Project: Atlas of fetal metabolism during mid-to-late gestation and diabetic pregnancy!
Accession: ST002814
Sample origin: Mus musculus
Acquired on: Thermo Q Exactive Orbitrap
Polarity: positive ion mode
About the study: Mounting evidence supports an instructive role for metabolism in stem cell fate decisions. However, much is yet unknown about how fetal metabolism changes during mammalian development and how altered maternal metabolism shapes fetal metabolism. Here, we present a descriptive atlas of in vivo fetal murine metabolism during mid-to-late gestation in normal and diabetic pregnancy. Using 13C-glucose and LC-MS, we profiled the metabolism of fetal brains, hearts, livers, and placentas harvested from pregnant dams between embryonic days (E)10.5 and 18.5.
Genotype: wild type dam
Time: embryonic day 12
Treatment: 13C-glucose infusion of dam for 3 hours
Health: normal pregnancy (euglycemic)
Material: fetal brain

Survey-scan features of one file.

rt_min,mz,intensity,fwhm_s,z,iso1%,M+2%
16.42,331.9430,5.0e3,51,-,-,-
16.42,118.1201,5.0e3,34,-,-,-
16.48,240.1700,5.4e3,99,-,-,-
16.54,251.9772,1.7e4,202,-,-,-
16.54,269.0033,8.0e3,166,-,-,-
16.54,160.1076,5.2e3,69,-,-,-
16.54,219.9703,5.0e3,86,-,-,-
16.54,100.0244,4.8e3,107,-,-,-
16.54,104.0987,4.2e3,27,-,-,-
16.59,274.9430,1.3e4,198,-,-,-
16.59,233.9668,1.1e4,181,-,-,-
16.59,143.0481,8.7e3,291,-,-,-
16.59,123.0070,6.9e3,274,-,-,-
16.59,257.9665,6.5e3,146,-,-,-
16.59,437.9233,5.5e3,30,-,-,-
16.59,198.0069,4.7e3,48,-,-,-
16.65,273.9590,3.9e4,198,-,-,-
16.65,198.0004,3.1e4,223,-,-,-
16.65,173.0164,1.5e4,184,-,-,-
16.65,258.1185,9.7e3,44,-,-,-
16.65,260.9967,8.7e3,219,-,-,-
16.65,256.9824,6.9e3,170,-,-,-
16.65,221.0226,6.5e3,216,-,-,-
16.65,240.9971,6.1e3,188,-,-,-
16.65,267.9756,5.7e3,209,-,-,-
16.65,176.1276,5.3e3,92,-,-,-
16.65,213.1228,4.8e3,34,-,-,-
16.65,161.0916,4.6e3,14,-,-,-
16.65,193.1429,4.1e3,27,-,-,-
16.71,212.1026,4.9e4,79,-,-,-
16.71,290.0335,1.5e4,294,-,-,-
16.71,96.9575,1.1e4,305,-,-,-
16.71,277.9565,9.1e3,177,-,-,-
16.71,259.9618,8.1e3,240,-,-,-
16.71,155.9898,5.3e3,55,-,-,-
16.71,153.0502,5.1e3,55,-,-,-
16.71,284.2936,5.1e3,28,-,-,-
16.71,115.0866,5.1e3,27,-,-,-
16.71,284.9869,4.9e3,27,-,-,-
16.71,213.1840,4.4e3,31,-,-,-
16.77,247.9820,1.4e4,195,-,-,-
16.77,304.9356,6.0e3,104,-,-,-
16.77,281.9694,5.9e3,65,-,-,-
16.77,321.9113,4.4e3,76,-,-,-
16.82,197.0163,6.9e4,208,-,-,-
16.82,297.9590,2.7e4,208,-,-,-
16.82,351.9360,2.1e4,202,-,-,-
16.82,156.0022,8.4e3,156,-,-,-
16.82,282.9720,7.1e3,226,-,-,-
16.82,162.0701,6.8e3,169,-,-,-
16.82,161.0496,5.9e3,62,-,-,-
16.82,211.1688,4.8e3,93,-,-,-
16.82,131.0812,4.3e3,41,-,-,-
16.88,250.9933,2.1e4,184,-,-,-
16.88,174.0004,1.4e4,191,-,-,-
16.88,124.0409,1.2e4,55,-,-,-
16.88,212.0685,8.0e3,34,-,-,-
16.88,180.0023,7.8e3,156,-,-,-
16.88,450.0089,7.3e3,149,-,-,-
16.88,102.0130,6.9e3,183,-,-,-
16.88,216.0474,6.2e3,149,-,-,-
16.88,205.1177,4.6e3,41,-,-,-
16.88,240.0472,4.6e3,55,-,-,-
16.94,143.0392,1.3e5,274,-,-,-
16.94,212.1384,1.7e4,21,-,-,-
16.94,198.0161,4.9e3,24,-,-,-
16.99,137.9835,3.8e4,311,-,-,-
16.99,212.0619,3.8e4,62,-,-,-
16.99,212.0739,1.6e4,48,-,-,-
16.99,120.0235,1.2e4,194,-,-,-
16.99,245.0191,9.6e3,209,-,-,-
16.99,300.9221,8.7e3,208,-,-,-
16.99,251.0536,6.8e3,223,-,-,-
16.99,199.9794,6.6e3,149,-,-,-
16.99,275.9771,5.8e3,125,-,-,-
17.05,374.9019,1.5e4,201,-,-,-
17.05,437.8967,5.9e3,86,-,-,-
17.05,216.1951,4.5e3,45,-,-,-
17.05,447.3448,4.1e3,41,-,-,-
17.11,195.9736,5.5e3,31,-,-,-
17.11,154.0858,5.3e3,72,-,-,-
17.11,161.0916,4.9e3,21,-,-,-
17.11,392.2857,4.9e3,17,-,-,-
17.17,536.1629,4.9e3,69,-,-,-
17.17,353.2054,4.5e3,58,-,-,-
17.23,178.9682,1.1e4,120,-,-,-
17.23,212.0657,9.4e3,24,-,-,-
17.23,294.0549,6.0e3,106,-,-,-
17.23,208.1540,5.7e3,62,-,-,-
17.23,254.0628,5.4e3,17,-,-,-
17.23,454.8680,4.5e3,28,-,-,-
17.28,195.9822,2.9e4,183,-,-,-
17.28,124.0410,9.7e3,45,-,-,-
17.28,321.9113,6.1e3,48,-,-,-
17.28,192.1589,5.8e3,257,-,-,-
17.28,207.1237,4.7e3,21,-,-,-
17.34,199.9954,2.4e4,194,-,-,-
17.34,202.0680,1.4e4,235,-,-,-
17.34,173.1281,9.0e3,362,-,-,-
17.34,144.0426,6.2e3,177,-,-,-
17.40,212.0120,4.3e4,92,-,-,-
17.40,219.9822,3.5e4,229,-,-,-
17.40,215.9728,1.3e4,173,-,-,-
17.40,212.0533,1.2e4,34,-,-,-
17.40,418.8915,1.2e4,205,-,-,-
17.40,212.1386,1.1e4,34,-,-,-
17.40,118.0522,5.8e3,41,-,-,-
17.40,299.9550,4.8e3,58,-,-,-
17.40,234.0890,4.0e3,31,-,-,-
17.46,384.9039,7.8e3,120,-,-,-
17.46,222.9456,6.5e3,176,-,-,-
17.46,258.9277,6.4e3,82,-,-,-
17.46,180.9036,5.5e3,34,-,-,-
17.51,296.9249,2.5e4,156,-,-,-
17.51,196.9663,1.0e4,184,-,-,-
17.51,168.0433,9.2e3,218,-,-,-
17.51,167.0464,6.3e3,169,-,-,-
17.51,141.0654,4.5e3,24,-,-,-
17.57,203.9552,3.5e4,267,-,-,-
17.57,340.0276,9.5e3,298,-,-,-
17.57,135.0801,5.5e3,51,-,-,-
17.57,272.2574,5.3e3,44,-,-,-
17.62,260.9110,1.0e4,48,-,-,-
17.62,215.0756,9.5e3,55,-,-,-
17.62,161.9983,8.3e3,281,-,-,-
17.62,218.8948,7.9e3,261,-,-,-
17.62,224.9405,6.7e3,44,-,-,-
17.62,200.9502,6.6e3,52,-,-,-
17.62,162.0448,6.5e3,150,-,-,-
17.62,278.9270,6.4e3,51,-,-,-
17.62,330.2009,5.4e3,37,-,-,-
17.62,103.0867,4.5e3,38,-,-,-
17.62,152.0701,4.4e3,28,-,-,-
17.68,212.0586,3.5e4,24,-,-,-
17.68,162.9286,3.3e4,229,-,-,-
17.68,340.9144,1.8e4,152,-,-,-
17.68,198.9612,1.4e4,76,-,-,-
17.68,126.0524,1.4e4,92,-,-,-
17.68,262.9374,1.2e4,58,-,-,-
17.68,306.9274,8.3e3,86,-,-,-
17.68,261.9449,8.1e3,230,-,-,-
17.68,335.1563,6.6e3,183,-,-,-
17.68,378.8724,6.5e3,38,-,-,-
17.68,380.0198,6.5e3,37,-,-,-
17.68,238.8977,6.0e3,24,-,-,-
17.68,112.0757,5.4e3,34,-,-,-
17.68,78.9561,5.2e3,59,-,-,-
17.68,147.1011,5.0e3,83,-,-,-
17.68,127.0751,5.0e3,34,-,-,-
17.74,120.9721,6.1e4,277,1,14,12
17.74,356.0046,9.0e3,278,-,-,-
17.74,244.9016,8.4e3,58,-,-,-
17.74,252.0482,7.1e3,240,-,-,-
17.74,188.0267,6.1e3,34,-,-,-
17.74,528.8280,5.5e3,24,-,-,-
17.74,214.9385,5.5e3,34,-,-,-
17.74,284.8662,5.3e3,21,-,-,-
17.74,151.0862,5.0e3,34,-,-,-
17.74,219.0465,4.1e3,27,-,-,-
17.80,218.9479,3.2e4,68,-,-,-
17.80,136.9494,1.9e4,176,-,-,-
17.80,362.8963,1.7e4,48,-,-,-
17.80,406.8859,1.2e4,62,-,-,-
17.85,186.9435,1.2e5,55,1,11,15
17.85,202.9211,8.3e4,48,-,-,-
17.85,164.9296,5.1e4,58,-,-,-
17.85,212.1269,3.7e4,82,-,-,-
17.85,228.9502,2.5e4,85,-,-,-
17.85,264.9326,1.3e4,44,-,-,-
17.85,280.9104,8.8e3,41,-,-,-
17.85,284.9261,8.2e3,38,-,-,-
17.85,124.0407,8.0e3,14,-,-,-
17.85,240.9423,5.9e3,14,-,-,-
17.85,206.1384,4.9e3,65,-,-,-
17.85,118.0818,4.7e3,14,-,-,-
17.91,226.9357,9.1e4,34,1,12,15
17.91,140.9710,6.2e4,82,-,-,-
17.91,206.9428,4.9e4,34,-,-,-
17.91,268.8923,4.8e4,37,-,-,-
17.91,180.9634,3.5e4,41,-,-,-
17.91,250.9322,3.0e4,37,-,-,-
17.91,184.9195,3.0e4,37,-,-,-
17.91,212.0631,2.6e4,30,-,-,-
17.91,186.9113,2.5e4,34,-,-,-
17.91,296.0503,2.2e4,75,-,-,-
17.91,184.9607,1.8e4,82,-,-,-
17.91,362.0216,1.7e4,37,-,-,-
17.91,340.0397,1.5e4,45,-,-,-
17.91,328.9090,1.3e4,37,-,-,-
17.91,204.9221,1.2e4,37,-,-,-
17.91,284.9191,1.0e4,41,-,-,-
17.91,306.9014,7.9e3,17,-,-,-
17.91,312.8909,7.6e3,31,-,-,-
17.91,248.9112,6.5e3,14,-,-,-
17.91,310.9113,6.4e3,24,-,-,-
17.91,195.9767,6.1e3,72,-,-,-
17.91,189.1128,5.6e3,31,-,-,-
17.91,139.0290,4.9e3,17,-,-,-
17.91,92.0709,4.4e3,14,-,-,-
17.97,292.9070,7.1e4,27,1,12,15
17.97,484.8935,5.1e4,27,-,-,-
17.97,358.8785,4.5e4,20,1,17,-
17.97,308.8846,2.7e4,24,-,-,-
17.97,226.9035,2.3e4,24,-,-,-
17.97,356.8958,1.9e4,24,-,-,-
17.97,374.8557,1.7e4,27,-,-,-
17.97,402.0142,1.6e4,24,-,-,-
17.97,266.8958,1.6e4,20,-,-,-
17.97,424.0218,1.1e4,27,-,-,-
17.97,546.7908,8.4e3,17,-,-,-
17.97,290.8830,8.0e3,14,-,-,-
17.97,334.8727,7.8e3,24,-,-,-
18.02,398.8711,3.4e4,20,-,-,-
18.02,464.8427,3.1e4,20,-,-,-
18.02,312.9061,2.8e4,20,-,-,-
18.02,378.8779,2.1e4,24,-,-,-
18.02,530.8121,2.0e4,17,1,36,-
18.02,444.8494,1.4e4,20,-,-,-
18.02,570.8076,1.4e4,17,-,-,-
18.02,286.9273,1.4e4,20,-,-,-
18.02,414.8481,1.4e4,17,-,-,-
18.02,440.8773,9.6e3,20,-,-,-
18.02,422.8634,9.2e3,116,-,-,-
18.02,506.8497,7.5e3,13,-,-,-
18.02,204.1592,7.2e3,304,-,-,-
18.08,138.0658,5.4e3,30,-,-,-
18.13,212.1784,2.5e4,17,-,-,-
18.13,173.1360,7.9e3,335,-,-,-
18.13,284.2937,5.4e3,65,-,-,-
18.13,118.1003,5.3e3,48,-,-,-
18.19,707.8076,1.3e4,20,-,-,-
18.19,623.8264,1.1e4,23,-,-,-
18.19,844.7717,1.1e4,23,-,-,-
18.19,581.8354,9.6e3,23,-,-,-
18.19,622.3559,7.5e3,20,-,-,-
18.25,621.8541,4.3e4,30,-,-,-
18.25,643.8362,4.0e4,27,-,-,-
18.25,906.7730,3.9e4,27,1,17,-
18.25,789.8183,3.5e4,27,-,-,-
18.25,937.7738,3.3e4,23,-,-,-
18.25,948.7628,2.0e4,23,-,-,-
18.25,216.0657,2.0e4,78,-,-,-
18.25,116.0818,1.9e4,44,-,-,-
18.25,665.8167,1.6e4,20,-,-,-
18.25,927.2838,1.5e4,23,-,-,-
18.25,143.9844,1.3e4,37,-,-,-
18.25,528.8538,1.1e4,23,-,-,-
18.25,804.7542,8.1e3,23,-,-,-
18.25,658.7711,7.9e3,14,-,-,-
18.25,592.8005,7.9e3,20,-,-,-
18.25,219.0981,7.5e3,30,-,-,-
18.25,110.0600,5.3e3,27,-,-,-
18.25,118.0905,4.9e3,17,-,-,-
18.30,884.7915,9.4e4,27,1,15,-
18.30,654.8268,7.7e4,30,1,9,-
18.30,758.8181,6.5e4,27,1,15,-
18.30,256.0580,5.7e4,109,-,-,-
18.30,842.8003,5.2e4,27,1,22,-
18.30,663.8451,5.0e4,30,-,-,-
18.30,705.8360,4.7e4,30,-,-,-
18.30,769.8089,4.5e4,27,-,-,-
18.30,128.9135,4.3e4,17,-,-,-
18.30,822.7910,4.3e4,30,-,-,-
18.30,926.7822,4.3e4,27,-,-,-
18.30,895.7826,4.2e4,23,-,-,-
18.30,508.8449,4.0e4,34,-,-,-
18.30,747.8271,3.9e4,27,-,-,-
18.30,590.8540,3.7e4,30,-,-,-
18.30,261.1200,3.3e4,318,-,-,-
18.30,142.0051,3.0e4,143,-,-,-
18.30,530.8283,2.6e4,30,-,-,-
18.30,831.8093,2.5e4,27,-,-,-
18.30,873.8007,2.4e4,23,-,-,-
18.30,166.9744,2.0e4,81,-,-,-
18.30,559.8539,1.8e4,30,-,-,-
18.30,915.7924,1.8e4,27,-,-,-
18.30,168.9371,1.8e4,20,-,-,-
18.30,717.3290,1.7e4,23,2,92,-
18.30,168.8864,1.5e4,27,-,-,-
18.30,405.1980,1.5e4,113,-,-,-
18.30,759.3196,1.5e4,23,2,64,-
18.30,257.0985,1.5e4,37,-,-,-
18.30,749.7986,1.2e4,23,-,-,-
18.30,854.2926,1.2e4,20,-,-,-
18.30,969.2746,1.2e4,20,2,101,-
18.30,928.7541,1.1e4,27,-,-,-
18.30,770.3101,1.1e4,17,-,-,-
18.30,938.2750,1.1e4,23,-,-,-
18.30,706.3371,1.1e4,23,-,-,-
18.30,633.3467,9.8e3,17,-,-,-
18.30,959.7547,9.4e3,14,-,-,-
18.30,644.3376,8.6e3,13,-,-,-
18.30,385.1452,7.3e3,27,-,-,-
18.30,252.0242,6.7e3,61,-,-,-
18.30,208.1903,6.7e3,85,-,-,-
18.30,111.1168,5.4e3,113,-,-,-
18.36,526.8812,2.2e5,34,1,8,4
18.36,340.8805,2.2e5,34,1,5,-
18.36,212.9350,2.0e5,24,-,-,-
18.36,632.8451,1.6e5,30,1,9,-
18.36,716.8269,1.6e5,30,1,10,-
18.36,548.8631,1.3e5,34,1,9,-
18.36,800.8091,1.2e5,30,1,13,-
18.36,464.8810,1.1e5,34,-,-,-
18.36,424.8627,1.0e5,37,-,-,-
18.36,380.8730,1.0e5,34,-,-,-
18.36,570.8448,8.6e4,34,-,-,-
18.36,610.8631,8.2e4,34,1,9,-
18.36,694.8450,8.0e4,34,-,-,-
18.36,442.8990,6.8e4,27,-,-,-
18.36,674.8361,6.2e4,30,1,15,-
18.36,738.8087,5.8e4,30,-,-,-
18.36,968.7735,5.6e4,27,1,21,-
18.36,128.9582,5.4e4,24,-,-,-
18.36,105.0424,5.3e4,30,-,-,-
18.36,676.8085,5.3e4,30,-,-,-
18.36,727.8178,4.8e4,30,-,-,-
18.36,778.8274,4.7e4,34,-,-,-
18.36,592.8264,4.4e4,30,-,-,-
18.36,128.9364,4.4e4,27,-,-,-
18.36,685.8266,4.3e4,30,-,-,-
18.36,811.8002,4.2e4,27,-,-,-
18.36,853.7913,4.2e4,23,-,-,-
18.36,128.9478,4.2e4,17,-,-,-
18.36,212.0323,3.8e4,30,-,-,-
18.36,128.9573,3.8e4,24,-,-,-
18.36,601.8449,3.3e4,30,-,-,-
18.36,552.8086,3.1e4,34,-,-,-
18.36,698.7908,3.1e4,34,-,-,-
18.36,614.8095,3.1e4,34,-,-,-
18.36,862.8095,2.9e4,27,-,-,-
18.36,486.8367,2.9e4,34,-,-,-
18.36,979.7647,2.8e4,20,-,-,-
18.36,696.8178,2.6e4,23,-,-,-
18.36,579.8631,2.3e4,30,-,-,-
18.36,128.9155,2.3e4,24,-,-,-
18.36,864.7816,2.3e4,23,-,-,-
18.36,128.9736,2.2e4,17,-,-,-
18.36,168.9534,2.1e4,27,-,-,-
18.36,780.7992,2.1e4,27,-,-,-
18.36,990.7551,2.1e4,27,-,-,-
18.36,168.9689,2.0e4,20,-,-,-
18.36,946.7922,2.0e4,30,-,-,-
18.36,168.9205,1.8e4,24,-,-,-
18.36,760.7908,1.8e4,30,-,-,-
18.36,612.8356,1.8e4,23,-,-,-
18.36,128.9463,1.8e4,20,-,-,-
18.36,128.9343,1.7e4,24,-,-,-
18.36,128.9597,1.7e4,20,-,-,-
18.36,636.7919,1.7e4,27,-,-,-
18.36,782.7734,1.6e4,37,-,-,-
18.36,885.2929,1.6e4,20,-,-,-
18.36,128.9422,1.4e4,20,-,-,-
18.36,128.9456,1.4e4,27,-,-,-
18.36,675.3376,1.4e4,23,2,67,-
18.36,833.7811,1.3e4,20,-,-,-
18.36,686.3281,1.3e4,20,-,-,-
18.36,186.9560,1.3e4,17,-,-,-
18.36,517.8631,1.2e4,27,-,-,-
18.36,957.7837,1.1e4,20,-,-,-
18.36,720.7719,1.0e4,30,-,-,-
18.36,917.7628,1.0e4,20,-,-,-
18.36,728.3194,9.9e3,17,-,-,-
18.36,234.9046,9.6e3,13,-,-,-
18.36,748.3289,9.4e3,20,-,-,-
18.36,664.3465,9.1e3,20,-,-,-
18.36,539.8443,8.1e3,23,-,-,-
18.36,70.3157,7.6e3,17,-,-,-
18.41,402.8808,1.7e5,37,1,5,-
18.41,252.9273,1.6e5,24,-,-,-
18.41,486.8629,1.2e5,37,1,5,-
18.41,446.8446,7.7e4,37,-,-,-
18.41,208.9378,6.4e4,27,-,-,-
18.41,147.9976,4.6e4,24,-,-,-
18.41,104.0084,1.8e4,24,-,-,-
18.41,801.3107,1.5e4,27,-,-,-
18.41,843.3013,1.4e4,23,2,79,-
18.41,165.0116,1.3e4,37,-,-,-
18.41,896.2829,1.1e4,20,-,-,-
18.41,211.9512,8.3e3,14,-,-,-
18.41,314.9014,7.0e3,23,-,-,-
18.41,88.0581,6.9e3,182,-,-,-
18.41,101.0598,6.1e3,112,-,-,-
18.41,907.2742,5.6e3,17,2,116,-
18.47,766.8046,2.1e4,13,-,-,-
18.47,724.8135,1.9e4,13,-,-,-
18.47,850.7870,1.6e4,17,-,-,-
18.47,735.8042,1.5e4,13,-,-,-
18.47,128.9713,1.3e4,20,-,-,-
18.47,149.0593,6.4e3,301,-,-,-
18.53,682.8233,1.9e4,13,-,-,-
18.53,808.7960,1.8e4,17,-,-,-
18.53,640.8313,1.6e4,13,-,-,-
18.53,598.8404,1.2e4,13,-,-,-
18.53,713.8216,1.0e4,20,-,-,-
18.58,312.8907,1.3e5,17,-,-,-
18.58,290.8829,1.1e5,14,-,-,-
18.58,334.8725,9.6e4,14,-,-,-
18.58,396.8727,6.4e4,17,-,-,-
18.58,542.8549,5.8e4,14,-,-,-
